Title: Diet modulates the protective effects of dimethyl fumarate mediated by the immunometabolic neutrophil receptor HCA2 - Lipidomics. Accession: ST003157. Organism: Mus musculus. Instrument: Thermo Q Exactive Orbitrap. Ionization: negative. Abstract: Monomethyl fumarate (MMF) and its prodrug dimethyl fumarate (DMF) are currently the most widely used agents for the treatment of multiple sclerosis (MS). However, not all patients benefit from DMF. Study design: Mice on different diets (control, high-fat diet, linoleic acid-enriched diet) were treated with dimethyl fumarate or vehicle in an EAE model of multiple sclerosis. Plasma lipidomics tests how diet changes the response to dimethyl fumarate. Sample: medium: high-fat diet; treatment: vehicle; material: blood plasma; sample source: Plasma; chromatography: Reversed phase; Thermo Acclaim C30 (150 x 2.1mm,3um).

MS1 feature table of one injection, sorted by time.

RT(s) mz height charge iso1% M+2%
879 1016.729 1.8e5 1 56 -
879 1076.545 1.7e5 1 61 -
879 882.587 1.4e5 1 57 -
879 1144.534 1.4e5 1 52 -
879 1212.521 1.0e5 1 50 -
879 970.724 7.7e4 1 61 -
879 1280.507 7.6e4 - - -
879 950.575 7.1e4 1 53 -
879 1018.562 5.2e4 - - -
879 1136.492 4.8e4 - - -
879 824.472 4.7e4 - - -
879 1166.612 4.5e4 - - -
879 898.655 4.0e4 - - -
880 818.630 5.5e5 1 57 14
880 734.500 1.0e5 - - -
880 962.650 9.7e4 1 61 -
880 886.618 8.0e4 1 57 -
880 1030.638 6.8e4 1 58 -
880 954.608 6.6e4 - - -
880 665.538 6.4e4 - - -
880 1022.595 4.7e4 - - -
880 802.489 4.7e4 - - -
883 982.539 5.7e5 1 50 -
883 1050.527 3.6e5 - - -
883 654.605 9.3e4 - - -
883 1537.548 8.4e4 - - -
886 914.552 6.4e5 1 53 -
886 1265.599 5.6e5 1 67 25
886 704.561 4.4e5 1 46 -
886 1333.586 4.3e5 1 52 -
886 1211.632 2.1e5 - - -
886 1078.626 2.0e5 - - -
886 1401.575 1.8e5 1 65 -
886 1119.594 1.7e5 - - -
886 1279.617 1.5e5 - - -
886 1072.601 1.3e5 - - -
886 1140.591 1.2e5 - - -
886 1347.601 1.0e5 - - -
886 1214.603 1.0e5 - - -
886 1470.565 9.8e4 - - -
889 1942.295 6.5e5 1 105 67
889 2011.286 4.6e5 - - -
889 1591.251 4.3e5 - - -
889 361.163 4.3e5 1 23 -
889 915.634 4.3e5 1 58 46
889 2687.972 3.5e5 - - -
889 936.631 3.5e5 1 42 -
889 1075.654 3.0e5 1 59 -
889 824.663 2.9e5 1 47 -
889 1007.665 2.8e5 1 61 -
889 2079.277 2.8e5 - - -
889 983.620 2.8e5 - - -
889 2755.959 2.6e5 - - -
889 1593.256 2.6e5 - - -
889 942.654 2.2e5 1 63 -
889 872.639 2.2e5 1 47 -
889 1143.640 2.0e5 1 93 -
889 1010.638 2.0e5 1 66 -
889 1003.605 1.9e5 1 99 -
889 987.633 1.9e5 - - -
889 985.623 1.5e5 - - -
889 2823.940 1.5e5 - - -
889 842.628 1.5e5 - - -
889 1055.621 1.3e5 - - -
889 969.689 1.1e5 - - -
889 1037.678 1.1e5 - - -
889 1818.296 1.1e5 - - -
889 1123.608 1.1e5 - - -
889 1866.286 1.1e5 - - -
889 798.598 1.1e5 - - -
889 1147.617 9.0e4 - - -
889 1071.593 8.0e4 - - -
891 2295.570 7.6e5 1 139 101
891 847.646 7.1e5 1 61 36
891 939.679 6.0e5 1 61 -
891 1645.119 5.5e5 2 100 -
891 1679.112 4.7e5 - - -
891 1713.105 4.1e5 - - -
891 2619.985 4.1e5 1 69 -
891 874.667 4.0e5 1 61 -
891 1679.612 4.0e5 - - -
891 1238.277 4.0e5 2 122 -
891 901.703 3.5e5 1 65 -
891 2363.560 3.4e5 1 173 -
891 293.176 3.3e5 1 24 -
891 1272.270 3.3e5 2 122 -
891 1610.620 3.3e5 2 200 -
891 1204.284 3.2e5 2 176 -
891 1578.132 3.0e5 - - -
891 1028.696 2.9e5 - - -
891 2485.020 2.8e5 - - -
891 2433.554 2.4e5 - - -
891 650.610 1.8e5 - - -
891 1401.882 1.7e5 - - -
895 1618.876 7.0e5 1 92 39
895 794.651 5.7e5 - - -
895 920.675 5.4e5 1 69 -
895 1466.909 5.3e5 1 78 -
895 666.512 4.6e5 1 38 15
895 798.567 3.2e5 - - -
